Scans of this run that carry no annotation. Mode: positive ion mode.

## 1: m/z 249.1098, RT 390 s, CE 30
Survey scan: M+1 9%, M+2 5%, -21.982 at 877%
m/z 66.012   1%, 70.065   3%, 72.081   1%, 74.942   1%, 77.941   1%, 84.081   1%, 86.097   3%, 111.044   2%, 130.066   1%, 147.069   1%, 232.060   2%, 249.110   100%

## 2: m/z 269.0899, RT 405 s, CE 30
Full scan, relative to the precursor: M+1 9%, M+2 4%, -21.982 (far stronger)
m/z 269.090   100%, 269.126   1%

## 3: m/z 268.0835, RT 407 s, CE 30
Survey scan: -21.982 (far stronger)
m/z 59.031   5%, 70.065   7%, 73.047   7%, 75.026   4%, 82.094   4%, 84.081   6%, 86.097   10%, 103.067   5%, 120.080   17%, 125.075   4%, 136.062   4%, 189.137   4%, 227.221   4%, 245.230   7%, 268.083   100%

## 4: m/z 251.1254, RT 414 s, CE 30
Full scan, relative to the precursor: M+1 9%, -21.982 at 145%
m/z 84.081   4%, 86.097   15%, 121.064   4%, 138.091   5%, 233.115   5%, 251.125   100%

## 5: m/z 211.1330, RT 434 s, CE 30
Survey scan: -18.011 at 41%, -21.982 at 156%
m/z 85.028   29%, 105.070   25%, 107.086   30%, 133.101   65%, 151.075   24%, 151.112   68%, 165.127   38%, 193.086   45%, 193.123   59%, 211.132   100%

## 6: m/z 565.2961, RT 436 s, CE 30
m/z 295.060   44%, 307.060   24%, 321.076   18%, 325.071   45%, 335.092   15%, 337.071   39%, 349.070   60%, 351.086   17%, 361.070   29%, 363.086   26%, 373.070   19%, 375.088   12%, 379.081   63%, 391.081   69%, 403.081   21%, 409.092   71%, 415.081   18%, 427.103   100%, 433.092   19%, 445.098   12%, 457.106   10%, 463.102   11%, 475.119   15%, 481.113   40%, 499.124   43%, 511.124   91%, 529.134   70%, 547.145   40%

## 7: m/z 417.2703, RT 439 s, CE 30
m/z 86.097   3%, 255.065   100%, 256.068   1%

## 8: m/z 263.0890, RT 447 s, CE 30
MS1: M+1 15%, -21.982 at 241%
m/z 56.050   2%, 70.065   1%, 72.081   1%, 84.081   1%, 86.097   1%, 94.085   1%, 104.053   3%, 116.070   1%, 120.081   1%, 132.102   2%, 210.809   1%, 263.089   100%

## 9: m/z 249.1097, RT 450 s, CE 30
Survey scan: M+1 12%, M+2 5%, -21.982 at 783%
m/z 84.081   1%, 208.051   1%, 249.110   100%

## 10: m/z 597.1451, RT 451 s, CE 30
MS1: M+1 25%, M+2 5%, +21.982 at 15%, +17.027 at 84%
m/z 70.065   10%, 72.081   4%, 84.045   2%, 84.081   4%, 86.097   4%, 116.071   2%, 119.049   9%, 120.081   2%, 129.102   2%, 147.044   15%, 157.040   2%, 175.039   45%, 181.050   13%, 207.065   100%, 213.124   2%, 230.162   1%

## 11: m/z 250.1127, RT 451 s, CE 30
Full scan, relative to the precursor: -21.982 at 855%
m/z 70.065   7%, 84.082   4%, 127.901   4%, 250.113   100%

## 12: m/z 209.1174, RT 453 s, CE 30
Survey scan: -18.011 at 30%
m/z 55.018   6%, 67.055   8%, 71.049   18%, 79.055   14%, 83.050   5%, 93.070   14%, 95.050   7%, 95.927   5%, 105.070   10%, 107.050   6%, 107.086   24%, 111.044   10%, 119.086   12%, 121.065   17%, 121.101   25%, 131.086   75%, 145.101   32%, 147.081   7%, 149.096   97%, 153.055   12%, 163.112   34%, 165.092   19%, 167.106   31%, 167.978   6%, 173.096   7%, 185.989   8%, 191.107   79%, 209.119   100%

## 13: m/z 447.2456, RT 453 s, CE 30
m/z 70.065   3%, 72.081   3%, 74.060   1%, 84.081   2%, 86.097   17%, 120.081   2%, 129.103   1%, 132.102   1%, 159.113   4%, 187.107   2%, 197.129   1%, 201.124   9%, 219.134   9%, 229.119   6%, 243.135   3%, 261.144   1%, 271.060   30%, 285.076   100%, 286.077   1%, 297.180   1%, 342.203   2%, 429.235   1%, 447.251   1%

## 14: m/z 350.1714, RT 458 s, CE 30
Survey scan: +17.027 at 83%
m/z 56.050   12%, 70.065   33%, 72.081   28%, 74.060   8%, 84.045   6%, 84.081   23%, 86.097   48%, 95.994   6%, 104.053   19%, 116.071   12%, 120.081   11%, 129.102   13%, 132.065   6%, 191.084   11%, 219.081   12%, 219.135   17%, 244.143   8%, 260.138   8%, 271.060   16%, 290.150   100%, 304.167   7%, 314.150   12%, 332.161   24%, 350.169   51%

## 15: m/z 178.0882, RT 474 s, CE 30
m/z 68.941   29%, 73.028   76%, 76.022   55%, 88.022   75%, 119.050   48%, 122.027   69%, 132.102   100%, 146.031   61%, 178.086   61%

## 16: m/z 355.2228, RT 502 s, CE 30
m/z 70.065   97%, 72.081   50%, 74.915   28%, 84.081   100%, 86.097   71%, 111.045   44%, 120.081   67%, 130.086   45%, 210.143   40%, 210.161   34%, 234.149   55%, 268.096   29%

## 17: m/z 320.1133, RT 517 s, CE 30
m/z 70.065   50%, 82.990   26%, 84.082   29%, 86.097   100%, 129.102   26%, 143.118   93%, 147.113   29%, 179.982   27%, 252.946   25%, 275.114   35%, 320.112   41%

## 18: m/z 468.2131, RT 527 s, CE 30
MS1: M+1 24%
m/z 70.065   7%, 72.081   10%, 84.045   2%, 84.081   5%, 86.097   11%, 110.071   2%, 120.080   5%, 122.060   3%, 129.102   3%, 130.086   2%, 140.071   18%, 148.076   20%, 152.071   5%, 209.888   2%, 209.906   2%, 226.112   4%, 239.118   12%, 253.144   2%, 261.124   6%, 267.113   17%, 281.129   9%, 287.103   3%, 287.139   52%, 298.132   6%, 299.139   37%, 309.123   9%, 327.134   100%, 468.210   50%

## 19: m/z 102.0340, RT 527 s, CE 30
m/z 56.965   100%, 58.065   68%, 60.045   86%, 60.081   51%, 70.013   82%, 74.060   64%, 74.096   99%, 78.998   64%, 79.018   44%, 97.008   99%

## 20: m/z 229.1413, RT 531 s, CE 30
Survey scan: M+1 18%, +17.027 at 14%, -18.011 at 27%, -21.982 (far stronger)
m/z 59.946   1%, 70.065   5%, 127.051   2%, 183.112   3%, 229.141   100%

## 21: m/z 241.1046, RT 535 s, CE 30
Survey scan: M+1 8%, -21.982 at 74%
m/z 68.097   4%, 69.070   6%, 86.097   4%, 109.100   4%, 111.080   7%, 195.100   8%, 208.188   6%, 208.210   11%, 218.151   4%, 223.132   6%, 225.170   4%, 241.105   100%

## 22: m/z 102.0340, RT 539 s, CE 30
m/z 56.965   87%, 58.065   47%, 60.045   73%, 60.081   91%, 60.987   28%, 70.013   30%, 74.060   56%, 74.097   98%, 78.997   49%, 79.018   47%, 85.029   35%, 97.008   100%

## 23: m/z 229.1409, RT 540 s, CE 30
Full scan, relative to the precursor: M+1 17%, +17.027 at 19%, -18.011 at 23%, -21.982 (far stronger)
m/z 52.019   2%, 70.065   5%, 86.097   3%, 152.826   2%, 229.141   100%

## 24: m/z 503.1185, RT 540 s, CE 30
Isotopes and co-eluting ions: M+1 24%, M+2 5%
m/z 84.081   1%, 86.097   4%, 255.065   100%, 503.114   3%

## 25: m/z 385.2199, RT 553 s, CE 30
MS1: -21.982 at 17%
m/z 70.065   3%, 72.081   1%, 84.081   1%, 86.097   3%, 116.071   1%, 252.170   1%, 349.206   1%, 385.219   100%

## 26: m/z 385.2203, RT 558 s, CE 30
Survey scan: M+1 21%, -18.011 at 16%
m/z 70.065   1%, 86.097   1%, 151.039   1%, 208.879   1%, 385.220   100%

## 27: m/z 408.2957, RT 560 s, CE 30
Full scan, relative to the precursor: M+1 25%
m/z 56.050   30%, 70.065   76%, 72.081   49%, 84.081   47%, 86.097   100%, 97.065   30%, 120.081   59%, 291.196   95%, 309.207   71%, 329.040   64%, 403.171   35%, 405.232   28%

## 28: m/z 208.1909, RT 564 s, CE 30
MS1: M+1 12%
m/z 131.064   79%, 190.130   100%

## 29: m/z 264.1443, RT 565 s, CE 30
m/z 56.923   4%, 99.008   13%, 120.081   100%, 218.081   93%

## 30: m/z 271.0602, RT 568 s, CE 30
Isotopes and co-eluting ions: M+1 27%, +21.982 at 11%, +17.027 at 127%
m/z 70.065   1%, 107.967   1%, 137.023   3%, 149.023   1%, 187.033   1%, 271.060   100%

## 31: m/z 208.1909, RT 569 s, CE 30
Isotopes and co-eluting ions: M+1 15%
m/z 52.574   100%, 56.616   90%, 58.419   92%, 157.588   95%

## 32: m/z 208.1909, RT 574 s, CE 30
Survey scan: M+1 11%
m/z 58.946   71%, 162.055   100%

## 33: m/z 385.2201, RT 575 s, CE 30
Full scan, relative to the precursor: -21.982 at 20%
m/z 70.065   2%, 72.080   3%, 84.082   2%, 86.097   4%, 110.857   1%, 151.039   3%, 228.025   1%, 337.069   3%, 367.082   3%, 385.220   100%

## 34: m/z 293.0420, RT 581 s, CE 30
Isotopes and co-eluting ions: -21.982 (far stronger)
m/z 78.002   5%, 84.081   7%, 86.097   10%, 120.887   5%, 132.103   5%, 133.908   5%, 208.894   12%, 244.255   5%, 293.042   100%

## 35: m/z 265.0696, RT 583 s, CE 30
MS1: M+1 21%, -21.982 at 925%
m/z 208.247   19%, 265.070   100%

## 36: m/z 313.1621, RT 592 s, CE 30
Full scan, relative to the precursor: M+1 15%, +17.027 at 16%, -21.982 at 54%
m/z 56.003   3%, 86.097   8%, 120.081   5%, 132.148   3%, 212.800   4%, 313.161   100%

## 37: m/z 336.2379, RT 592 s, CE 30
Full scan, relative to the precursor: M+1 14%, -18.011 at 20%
m/z 70.065   100%, 99.108   75%, 146.061   69%, 156.882   73%, 206.119   86%, 306.137   64%, 318.171   89%, 330.163   68%

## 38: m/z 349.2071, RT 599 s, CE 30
m/z 61.011   31%, 65.966   29%, 70.065   42%, 86.097   74%, 104.053   100%, 110.071   55%, 148.074   32%, 148.093   27%, 319.106   35%, 322.189   37%

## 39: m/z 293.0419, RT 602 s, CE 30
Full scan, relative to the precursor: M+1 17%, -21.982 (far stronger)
m/z 64.927   1%, 84.082   1%, 95.011   1%, 231.823   1%, 293.042   100%

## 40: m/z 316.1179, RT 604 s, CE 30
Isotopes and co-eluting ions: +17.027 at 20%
m/z 86.096   50%, 271.061   100%, 298.155   73%

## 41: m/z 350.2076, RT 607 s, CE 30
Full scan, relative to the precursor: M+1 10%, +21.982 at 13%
m/z 84.081   83%, 86.061   3%, 86.097   17%, 126.021   4%, 148.113   5%, 176.107   7%, 180.085   3%, 193.134   5%, 221.128   5%, 259.180   4%, 276.207   6%, 304.202   70%, 322.212   6%, 350.205   100%

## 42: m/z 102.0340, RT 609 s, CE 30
m/z 56.050   30%, 56.965   100%, 58.065   30%, 60.045   80%, 60.081   89%, 60.987   29%, 70.012   60%, 71.952   28%, 74.060   46%, 74.096   85%, 78.997   49%, 79.018   50%, 85.029   35%, 97.008   64%

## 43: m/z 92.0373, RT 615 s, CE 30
m/z 52.019   76%, 65.693   29%, 89.002   100%

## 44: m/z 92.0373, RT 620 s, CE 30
m/z 52.019   94%, 53.975   42%, 75.066   36%, 89.002   100%

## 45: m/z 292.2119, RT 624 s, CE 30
m/z 59.115   53%, 105.298   50%, 211.172   100%, 288.684   58%

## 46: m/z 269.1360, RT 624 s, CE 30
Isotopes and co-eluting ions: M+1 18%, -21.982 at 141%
m/z 135.118   2%, 269.136   100%

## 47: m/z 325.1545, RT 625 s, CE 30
m/z 86.097   53%, 159.092   62%, 160.076   100%, 173.908   31%, 177.103   70%, 192.102   31%, 197.129   34%, 289.181   39%, 325.157   70%

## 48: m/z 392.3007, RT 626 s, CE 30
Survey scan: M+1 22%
m/z 65.979   28%, 70.065   41%, 72.081   41%, 81.070   34%, 86.097   43%, 99.081   43%, 118.129   34%, 149.023   100%, 150.027   42%, 170.061   79%, 214.116   38%, 275.201   56%, 293.212   50%

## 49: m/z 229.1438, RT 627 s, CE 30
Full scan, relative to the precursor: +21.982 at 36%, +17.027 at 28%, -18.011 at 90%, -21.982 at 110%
m/z 67.054   81%, 70.065   76%, 81.070   24%, 98.131   21%, 109.101   67%, 155.106   35%, 173.117   34%, 229.142   100%

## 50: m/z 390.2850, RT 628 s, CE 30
m/z 70.065   60%, 85.002   45%, 86.097   49%, 92.941   44%, 155.185   43%, 197.079   61%, 273.183   94%, 273.766   48%, 291.196   100%

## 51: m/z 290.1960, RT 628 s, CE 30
m/z 170.337   86%, 191.466   83%, 204.782   100%, 253.427   95%

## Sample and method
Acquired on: Thermo Q Exactive Orbitrap
This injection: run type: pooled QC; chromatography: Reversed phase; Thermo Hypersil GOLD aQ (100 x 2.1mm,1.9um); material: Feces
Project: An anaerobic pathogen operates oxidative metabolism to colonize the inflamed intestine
